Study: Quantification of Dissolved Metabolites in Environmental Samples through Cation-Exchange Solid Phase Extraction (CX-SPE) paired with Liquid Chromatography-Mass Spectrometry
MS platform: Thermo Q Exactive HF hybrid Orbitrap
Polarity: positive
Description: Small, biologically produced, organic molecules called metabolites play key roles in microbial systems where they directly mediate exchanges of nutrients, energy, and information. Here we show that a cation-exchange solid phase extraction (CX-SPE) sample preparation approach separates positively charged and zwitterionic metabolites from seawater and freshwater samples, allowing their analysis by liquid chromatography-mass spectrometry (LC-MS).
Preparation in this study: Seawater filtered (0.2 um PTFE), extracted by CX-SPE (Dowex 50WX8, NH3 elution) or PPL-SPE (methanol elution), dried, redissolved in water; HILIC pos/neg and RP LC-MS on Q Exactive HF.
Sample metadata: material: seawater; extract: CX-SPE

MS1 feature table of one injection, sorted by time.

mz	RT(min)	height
276.895	13.24	1.7e4
398.000	13.24	1.5e4
292.876	13.25	5.0e4
214.984	13.25	2.5e4
317.997	13.25	2.1e4
200.968	13.25	1.8e4
526.884	13.25	1.5e4
322.867	13.27	2.2e4
157.134	13.29	1.9e4
167.154	13.32	1.5e4
178.993	13.34	3.2e4
120.941	13.34	1.9e4
296.052	13.48	6.7e4
164.971	13.48	1.6e4
193.002	13.50	4.4e4
380.875	13.50	2.4e4
244.933	13.50	1.4e4
232.912	13.52	2.1e4
294.874	13.52	1.7e4
160.901	13.52	1.5e4
416.373	13.54	1.4e4
200.975	13.57	3.0e4
207.018	13.58	4.8e4
162.929	13.58	2.4e4
401.887	13.58	1.5e4
115.964	13.60	1.5e4
85.051	13.63	2.1e4
120.081	13.63	1.9e4
147.055	13.63	1.4e4
112.062	13.65	7.8e4
120.056	13.65	3.6e4
70.066	13.67	8.2e4
96.056	13.67	5.8e4
384.221	13.67	1.7e4
106.065	13.67	1.7e4
84.081	13.67	1.7e4
230.916	13.68	4.5e4
178.986	13.68	3.3e4
130.958	13.68	1.9e4
97.051	13.68	1.9e4
108.045	13.68	1.8e4
220.925	13.68	1.7e4
446.846	13.68	1.5e4
135.067	13.68	1.5e4
134.096	13.68	1.5e4
357.990	13.70	2.0e4
70.041	13.70	1.9e4
464.883	13.70	1.5e4
222.950	13.72	1.9e4
398.840	13.72	1.6e4
108.081	13.72	1.5e4
208.939	13.72	1.4e4
202.934	13.73	3.4e4
402.016	13.73	3.1e4
98.097	13.73	1.5e4
270.909	13.73	1.4e4
226.905	13.75	4.0e4
186.953	13.78	1.8e4
103.095	13.78	1.4e4
318.300	13.80	1.5e4
340.042	13.81	2.1e4
141.983	13.81	2.0e4
148.112	13.81	1.6e4
340.882	13.83	5.6e4
262.900	13.83	1.7e4
217.107	13.83	1.5e4
209.013	13.85	2.3e4
144.113	13.85	1.9e4
181.033	13.86	7.5e4
252.025	13.86	4.1e4
290.884	13.86	3.2e4
305.048	13.86	1.7e4
285.229	13.86	1.6e4
78.956	13.90	5.0e4
246.965	13.91	2.5e4
380.900	13.91	2.0e4
268.947	13.91	2.0e4
146.926	13.93	2.0e4
96.958	13.93	1.8e4
356.881	13.93	1.5e4
208.934	13.95	3.4e4
142.948	13.95	1.7e4
129.957	13.98	3.3e4
332.869	13.98	2.4e4
540.211	13.98	1.6e4
422.869	13.99	2.4e4
536.165	13.99	1.4e4
202.922	14.04	3.9e4
203.956	14.04	1.5e4
92.071	14.06	3.6e4
164.930	14.06	3.1e4
184.920	14.06	2.7e4
268.893	14.06	1.8e4
140.986	14.08	8.3e4
186.912	14.08	3.7e4
126.970	14.09	3.4e4
402.883	14.09	2.6e4
424.864	14.09	1.5e4
250.892	14.11	4.9e4
250.025	14.16	2.7e4
194.988	14.16	2.0e4
254.980	14.16	1.8e4
304.900	14.16	1.8e4
318.900	14.17	3.8e4
296.918	14.17	3.7e4
322.910	14.17	2.9e4
216.970	14.17	1.6e4
344.892	14.17	1.5e4
298.944	14.19	1.7e4
276.962	14.21	1.5e4
384.221	14.32	1.6e4
432.238	14.32	1.5e4
374.911	14.34	5.0e4
326.905	14.34	3.0e4
414.929	14.34	2.1e4
324.913	14.34	1.7e4
436.911	14.34	1.5e4
309.973	14.35	3.9e4
247.968	14.35	3.1e4
364.935	14.35	2.9e4
465.985	14.35	2.3e4
480.035	14.35	2.1e4
248.961	14.37	2.1e4
520.893	14.39	1.4e4
470.941	14.40	9.7e4
366.914	14.40	8.0e4
458.053	14.40	6.4e4
286.957	14.40	4.7e4
388.895	14.40	4.6e4
448.959	14.40	2.6e4
414.904	14.40	1.8e4
352.929	14.40	1.7e4
682.028	14.40	1.5e4
304.923	14.42	4.5e4
284.920	14.42	3.3e4
492.923	14.42	1.9e4
262.939	14.44	3.9e4
306.920	14.44	1.8e4
380.924	14.45	2.6e4
358.942	14.45	2.5e4
181.012	14.47	1.6e4
152.071	14.55	1.5e4
368.037	14.58	1.9e4
302.905	14.60	2.9e4
222.879	14.60	2.1e4
134.967	14.62	7.6e4
196.941	14.62	7.1e4
262.913	14.62	4.2e4
310.877	14.62	3.7e4
346.054	14.62	3.5e4
172.922	14.62	2.0e4
360.867	14.62	1.8e4
268.926	14.62	1.6e4
298.880	14.63	5.5e4
290.908	14.63	1.9e4
338.872	14.67	2.0e4
466.004	14.67	1.5e4
487.986	14.67	1.5e4
376.008	14.68	3.6e4
442.860	14.68	1.5e4
418.829	14.70	2.1e4
397.398	14.70	1.6e4
141.102	14.70	1.4e4
270.885	14.71	7.3e4
254.916	14.71	2.0e4
412.816	14.71	1.8e4
286.858	14.71	1.7e4
205.947	14.71	1.5e4
108.045	14.71	1.4e4
276.898	14.73	8.0e4
220.887	14.73	3.1e4
396.847	14.73	2.7e4
322.826	14.73	2.5e4
420.877	14.73	1.6e4
498.855	14.73	1.5e4
346.844	14.75	3.3e4
166.916	14.76	4.0e4
426.801	14.76	3.8e4
495.958	14.76	2.7e4
180.894	14.78	8.6e4
300.844	14.78	4.5e4
546.750	14.78	1.9e4
286.866	14.78	1.8e4
89.060	14.78	1.7e4
356.022	14.78	1.7e4
416.373	14.78	1.6e4
524.769	14.80	5.6e4
207.109	14.80	4.9e4
644.718	14.80	2.3e4
202.180	14.80	2.0e4
280.858	14.80	1.4e4
340.865	14.81	7.5e4
184.949	14.81	6.1e4
593.925	14.81	5.5e4
460.814	14.81	5.4e4
296.045	14.81	4.6e4
518.761	14.81	3.7e4
304.898	14.81	3.3e4
580.764	14.81	2.7e4
424.848	14.81	2.1e4
713.874	14.81	1.8e4
591.403	14.81	1.5e4
144.113	14.81	1.5e4
229.118	14.81	1.5e4
455.859	14.83	2.0e4
240.906	14.84	8.5e4
497.831	14.84	5.4e4
223.977	14.84	4.4e4
612.825	14.84	4.3e4
198.149	14.84	1.9e4
492.324	14.84	1.7e4
393.291	14.84	1.6e4
236.890	14.84	1.6e4
450.904	14.84	1.5e4
121.966	14.84	1.4e4
213.094	14.86	4.6e4
292.014	14.86	3.3e4
464.993	14.86	1.7e4
168.069	14.88	3.6e4
216.078	14.88	3.2e4
727.819	14.88	2.7e4
602.914	14.89	5.3e4
722.864	14.89	3.9e4
260.001	14.89	2.5e4
593.003	14.89	2.0e4
148.097	14.89	1.6e4
174.112	14.89	1.4e4
248.022	14.91	1.0e5
372.926	14.91	7.9e4
290.072	14.91	7.8e4
487.921	14.91	6.8e4
367.971	14.91	6.3e4
482.965	14.91	5.3e4
597.959	14.91	4.9e4
607.870	14.91	4.9e4
235.950	14.91	4.3e4
363.015	14.91	3.2e4
179.010	14.91	3.2e4
712.952	14.91	3.1e4
478.010	14.91	2.3e4
139.979	14.91	2.1e4
827.945	14.91	2.0e4
442.274	14.91	1.9e4
832.901	14.91	1.9e4
109.102	14.91	1.9e4
352.259	14.91	1.6e4
318.301	14.91	1.5e4
135.024	14.91	1.5e4
98.985	14.91	1.5e4
230.995	14.92	2.2e4
259.928	14.92	2.0e4
254.973	14.92	1.9e4
167.107	14.92	1.4e4
218.974	14.94	2.3e4
228.123	14.94	1.7e4
217.085	14.94	1.6e4
214.180	14.94	1.4e4
492.876	14.96	5.8e4
717.908	14.96	4.1e4
189.020	14.96	2.7e4
227.175	14.96	2.5e4
837.856	14.96	1.6e4
722.509	14.96	1.5e4
153.957	14.96	1.5e4
120.957	14.96	1.5e4
194.085	14.98	8.5e4
377.882	14.98	7.2e4
158.913	14.98	6.3e4
349.118	14.98	3.9e4
732.775	14.98	2.7e4
360.855	14.98	1.7e4
229.199	14.98	1.6e4
150.112	14.98	1.5e4
737.729	14.99	2.3e4
536.165	14.99	1.4e4
278.862	15.03	1.1e5
252.138	15.03	4.5e4
617.781	15.03	4.4e4
742.686	15.03	2.7e4
504.782	15.03	2.7e4
451.994	15.03	2.4e4
452.322	15.03	1.9e4
310.959	15.03	1.7e4
764.666	15.03	1.6e4
191.018	15.03	1.4e4
264.884	15.04	8.0e4
398.811	15.04	6.2e4
524.769	15.04	6.2e4
593.925	15.04	5.2e4
622.736	15.04	4.7e4
144.934	15.04	4.2e4
384.832	15.04	4.2e4
644.718	15.04	2.5e4
312.041	15.04	1.8e4
713.873	15.04	1.7e4
264.892	15.04	1.6e4
540.742	15.04	1.6e4
156.102	15.04	1.4e4
272.970	15.06	9.8e4
300.844	15.06	3.5e4
420.793	15.06	2.0e4
308.848	15.06	1.5e4
475.972	15.06	1.4e4
426.801	15.07	5.1e4
322.826	15.07	2.9e4
286.866	15.07	2.6e4
495.958	15.07	2.5e4
276.975	15.07	1.8e4
406.814	15.07	1.7e4
180.894	15.09	8.4e4
104.107	15.09	4.6e4
448.783	15.09	2.4e4
313.996	15.09	1.8e4
205.947	15.09	1.6e4
482.797	15.09	1.6e4
166.916	15.11	4.5e4
346.844	15.11	4.4e4
412.816	15.13	2.2e4
498.855	15.13	1.6e4
542.819	15.13	1.5e4
447.347	15.14	1.5e4
105.074	15.19	1.5e4
520.837	15.23	2.3e4
198.124	15.23	1.8e4
250.051	15.26	5.4e4
262.872	15.26	2.3e4
292.036	15.26	2.0e4
220.887	15.28	3.7e4
420.877	15.28	1.8e4
105.045	15.31	4.9e4
222.879	15.32	3.1e4
112.062	15.36	5.9e4
120.056	15.36	3.0e4
97.051	15.36	1.8e4
86.097	15.36	1.4e4
338.885	15.37	1.5e4
156.949	15.37	1.4e4
140.118	15.41	1.9e4
397.990	15.41	1.6e4
405.199	15.42	4.3e4
376.008	15.42	4.2e4
342.900	15.42	1.6e4
142.098	15.42	1.5e4
360.868	15.44	2.6e4
193.095	15.44	2.4e4
328.843	15.44	1.9e4
137.071	15.49	1.6e4
206.909	15.49	1.6e4
245.079	15.50	2.3e4
442.859	15.57	2.2e4
326.851	15.57	1.7e4
294.952	15.67	5.1e4
256.059	15.67	3.4e4
227.211	15.80	2.7e4
208.934	15.83	3.7e4
105.045	15.85	4.7e4
200.968	15.85	2.2e4
209.013	15.85	2.1e4
141.983	15.88	2.1e4
286.849	15.91	2.0e4
210.930	15.98	1.8e4
207.018	16.00	5.8e4
139.988	16.00	5.6e4
178.986	16.00	5.0e4
214.984	16.00	2.9e4
222.950	16.00	2.0e4
169.002	16.00	1.4e4
193.002	16.01	5.3e4
186.953	16.01	2.1e4
194.997	16.01	2.1e4
156.991	16.03	3.9e4
164.971	16.03	2.0e4
158.986	16.03	1.5e4
165.991	16.05	1.6e4
180.982	16.10	1.8e4
230.916	16.13	4.0e4
70.041	16.13	1.5e4
96.056	16.15	5.3e4
112.062	16.15	4.5e4
120.056	16.15	2.4e4
108.045	16.15	1.6e4
106.066	16.15	1.5e4
464.842	16.16	1.5e4
105.045	16.19	4.5e4
232.912	16.19	1.6e4
120.081	16.19	1.4e4
98.097	16.21	1.4e4
115.964	16.23	2.3e4
264.846	16.29	1.5e4
542.819	16.29	1.4e4
227.211	16.31	2.0e4
224.882	16.31	2.0e4
304.838	16.31	1.5e4
184.889	16.33	4.5e4
162.907	16.33	2.4e4
447.347	16.33	1.4e4
105.045	16.34	4.2e4
212.074	16.39	3.4e4
380.874	16.39	1.4e4
105.045	16.56	4.1e4
